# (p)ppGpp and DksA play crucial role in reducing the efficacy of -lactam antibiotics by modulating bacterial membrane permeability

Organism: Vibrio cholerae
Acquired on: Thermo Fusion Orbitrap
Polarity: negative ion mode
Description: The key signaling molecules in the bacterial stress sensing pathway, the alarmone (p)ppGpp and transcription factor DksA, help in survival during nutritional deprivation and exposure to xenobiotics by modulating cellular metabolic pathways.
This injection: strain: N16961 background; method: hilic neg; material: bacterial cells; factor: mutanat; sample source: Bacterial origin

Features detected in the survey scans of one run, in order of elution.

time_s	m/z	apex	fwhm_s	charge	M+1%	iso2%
388	404.747	8.7e3	14	-	-	-
388	562.727	7.5e3	18	-	-	-
388	298.932	6.2e3	32	-	-	-
388	252.905	6.2e3	20	-	-	-
388	339.200	5.7e3	35	-	-	-
388	113.061	5.7e3	50	-	-	-
388	564.724	5.6e3	11	-	-	-
388	348.820	5.2e3	21	-	-	-
388	368.854	4.9e3	12	-	-	-
388	215.033	4.9e3	19	-	-	-
388	270.877	4.8e3	20	-	-	-
388	123.009	4.6e3	53	-	-	-
388	183.103	4.5e3	53	-	-	-
388	600.683	4.3e3	12	-	-	-
390	318.131	2.0e4	9	-	-	-
390	135.921	1.4e4	39	-	-	-
390	406.810	1.3e4	32	-	-	-
390	366.856	1.0e4	23	-	-	-
390	390.836	9.2e3	32	-	-	-
390	156.925	8.0e3	32	-	-	-
390	418.724	7.3e3	32	-	-	-
390	339.992	7.3e3	34	-	-	-
390	420.721	6.3e3	44	-	-	-
390	482.722	5.9e3	12	-	-	-
390	526.750	4.6e3	16	-	-	-
392	166.984	3.8e4	30	-	-	-
392	92.928	3.7e4	50	-	-	-
392	486.816	1.1e4	37	-	-	-
392	284.788	9.4e3	35	-	-	-
392	462.771	8.2e3	41	-	-	-
392	244.835	7.7e3	27	-	-	-
392	119.947	7.5e3	48	-	-	-
392	372.864	6.9e3	39	-	-	-
392	342.747	5.8e3	16	-	-	-
392	274.887	5.4e3	37	-	-	-
392	257.240	4.5e3	50	-	-	-
393	412.883	1.5e4	43	-	-	-
393	277.152	1.5e4	7	-	-	-
393	344.791	1.3e4	46	-	-	-
393	266.817	1.0e4	32	-	-	-
393	292.859	1.0e4	34	-	-	-
393	282.791	9.6e3	39	-	-	-
393	180.840	9.2e3	39	-	-	-
393	464.768	8.2e3	34	-	-	-
393	78.919	7.4e3	34	-	-	-
393	294.083	6.4e3	7	-	-	-
393	440.724	6.4e3	35	-	-	-
393	251.130	6.1e3	7	-	-	-
393	438.727	5.5e3	32	-	-	-
393	358.721	5.4e3	23	-	-	-
393	342.812	5.2e3	23	-	-	-
393	318.768	4.8e3	11	-	-	-
393	474.922	4.8e3	16	-	-	-
393	350.882	4.3e3	27	-	-	-
395	260.162	2.7e4	9	-	-	-
395	366.791	1.2e4	34	-	-	-
395	376.945	1.1e4	34	-	-	-
395	124.040	8.0e3	128	-	-	-
395	502.724	7.5e3	39	-	-	-
395	80.917	7.3e3	16	-	-	-
395	402.750	6.8e3	23	-	-	-
395	500.727	6.4e3	23	-	-	-
395	430.855	5.5e3	32	-	-	-
397	118.969	2.8e4	41	-	-	-
397	94.925	2.5e4	48	-	-	-
397	480.742	7.7e3	23	-	-	-
397	143.991	7.0e3	35	-	-	-
397	478.745	6.5e3	30	-	-	-
397	562.745	6.1e3	32	-	-	-
397	608.837	5.9e3	34	-	-	-
397	456.698	5.6e3	37	-	-	-
397	236.971	5.0e3	35	-	-	-
399	159.965	1.3e4	39	-	-	-
399	258.039	1.1e4	12	-	-	-
399	502.789	9.9e3	41	-	-	-
399	212.874	8.0e3	28	-	-	-
399	504.787	6.9e3	43	-	-	-
399	135.031	5.9e3	16	-	-	-
400	341.109	1.3e4	9	-	-	-
400	488.813	7.8e3	35	-	-	-
400	568.819	6.4e3	28	-	-	-
400	156.001	6.3e3	46	-	-	-
400	171.066	6.0e3	60	-	-	-
402	539.139	2.0e4	7	-	-	-
402	160.911	8.4e3	60	-	-	-
402	586.790	7.1e3	32	-	-	-
402	524.772	6.7e3	46	-	-	-
402	110.900	5.9e3	35	-	-	-
402	127.076	5.5e3	60	-	-	-
402	346.928	5.0e3	48	-	-	-
402	658.725	4.8e3	21	-	-	-
404	115.076	3.7e4	51	-	-	-
404	628.154	1.6e4	7	-	-	-
404	346.789	1.1e4	37	-	-	-
404	470.842	6.1e3	34	-	-	-
404	322.744	6.0e3	30	-	-	-
404	112.897	5.8e3	34	-	-	-
404	172.106	4.6e3	14	-	-	-
404	278.987	4.3e3	19	-	-	-
404	382.886	4.3e3	37	-	-	-
406	328.817	1.3e4	41	-	-	-
406	330.815	9.0e3	41	-	-	-
406	125.035	7.7e3	80	-	-	-
406	151.040	6.7e3	62	-	-	-
406	360.932	6.3e3	27	-	-	-
406	134.944	6.1e3	28	-	-	-
406	384.784	5.7e3	16	-	-	-
406	167.983	5.6e3	41	-	-	-
406	173.118	5.3e3	16	-	-	-
406	544.774	4.6e3	18	-	-	-
406	328.875	4.5e3	11	-	-	-
406	314.980	4.5e3	18	-	-	-
406	155.071	4.4e3	28	-	-	-
406	380.889	4.3e3	50	-	-	-
407	143.071	3.1e4	131	-	-	-
407	143.915	1.3e4	43	-	-	-
407	584.793	8.5e3	37	-	-	-
407	135.031	4.8e3	16	-	-	-
407	298.757	4.6e3	11	-	-	-
409	310.851	1.1e4	32	-	-	-
409	230.840	1.0e4	30	-	-	-
409	256.882	8.9e3	30	-	-	-
409	510.860	8.5e3	39	-	-	-
409	396.909	8.1e3	41	-	-	-
409	434.865	7.2e3	32	-	-	-
409	336.888	6.9e3	35	-	-	-
409	102.957	6.5e3	46	-	-	-
409	494.886	5.6e3	30	-	-	-
409	370.891	4.6e3	23	-	-	-
409	318.922	4.3e3	25	-	-	-
411	235.076	3.2e4	9	-	-	-
411	185.118	1.1e4	71	-	-	-
411	158.912	8.1e3	50	-	-	-
411	232.837	6.9e3	30	-	-	-
411	123.028	5.9e3	60	-	-	-
411	273.032	5.8e3	7	-	-	-
411	241.181	5.6e3	43	-	-	-
411	90.936	5.4e3	39	-	-	-
411	119.025	5.0e3	37	-	-	-
411	148.061	4.8e3	23	-	-	-
411	112.040	4.5e3	35	-	-	-
411	392.854	4.3e3	19	-	-	-
413	136.923	6.1e3	28	-	-	-
413	136.040	5.9e3	64	-	-	-
413	264.843	5.1e3	32	-	-	-
413	121.039	4.8e3	66	-	-	-
413	386.865	4.4e3	18	-	-	-
413	157.051	4.3e3	41	-	-	-
415	150.002	1.2e4	69	-	-	-
415	246.814	1.1e4	35	-	-	-
415	180.840	1.1e4	18	-	-	-
415	452.836	7.6e3	35	-	-	-
415	588.751	5.4e3	14	-	-	-
415	108.021	5.2e3	39	-	-	-
415	532.842	5.2e3	25	-	-	-
415	238.801	4.6e3	32	-	-	-
415	490.774	4.6e3	19	-	-	-
416	725.236	2.6e4	7	-	-	-
416	178.840	1.2e4	41	-	-	-
416	548.817	1.1e4	37	-	-	-
416	227.044	1.1e4	7	-	-	-
416	270.916	9.6e3	27	-	-	-
416	466.870	9.4e3	19	-	-	-
416	387.275	7.0e3	74	-	-	-
416	344.849	6.9e3	32	-	-	-
416	550.814	6.2e3	27	-	-	-
416	280.927	6.2e3	28	-	-	-
416	312.849	5.9e3	28	-	-	-
416	624.746	5.9e3	34	-	-	-
416	622.749	5.6e3	12	-	-	-
416	246.872	5.5e3	27	-	-	-
416	291.028	5.0e3	35	-	-	-
416	118.952	5.0e3	25	-	-	-
416	212.989	4.9e3	30	-	-	-
416	406.949	4.8e3	30	-	-	-
416	556.886	4.6e3	11	-	-	-
416	132.020	4.5e3	34	-	-	-
416	215.033	4.4e3	19	-	-	-
416	294.877	4.3e3	7	-	-	-
418	99.006	3.3e4	35	-	-	-
418	178.843	1.6e4	50	-	-	-
418	262.955	7.2e3	27	-	-	-
418	312.172	5.9e3	39	-	-	-
418	352.919	5.9e3	25	-	-	-
418	346.846	5.5e3	27	-	-	-
418	151.061	5.4e3	60	-	-	-
418	238.911	5.2e3	28	-	-	-
418	320.747	4.9e3	28	-	-	-
418	458.910	4.8e3	16	-	-	-
418	123.056	4.4e3	18	-	-	-
420	254.885	2.1e4	35	-	-	-
420	167.877	1.9e4	73	-	-	-
420	134.926	1.7e4	30	-	-	-
420	169.877	1.7e4	62	-	-	-
420	180.840	1.2e4	7	-	-	-
420	172.958	1.2e4	16	-	-	-
420	354.859	9.9e3	30	-	-	-
420	368.893	9.7e3	25	-	-	-
420	262.846	9.5e3	25	-	-	-
420	223.020	5.9e3	35	-	-	-
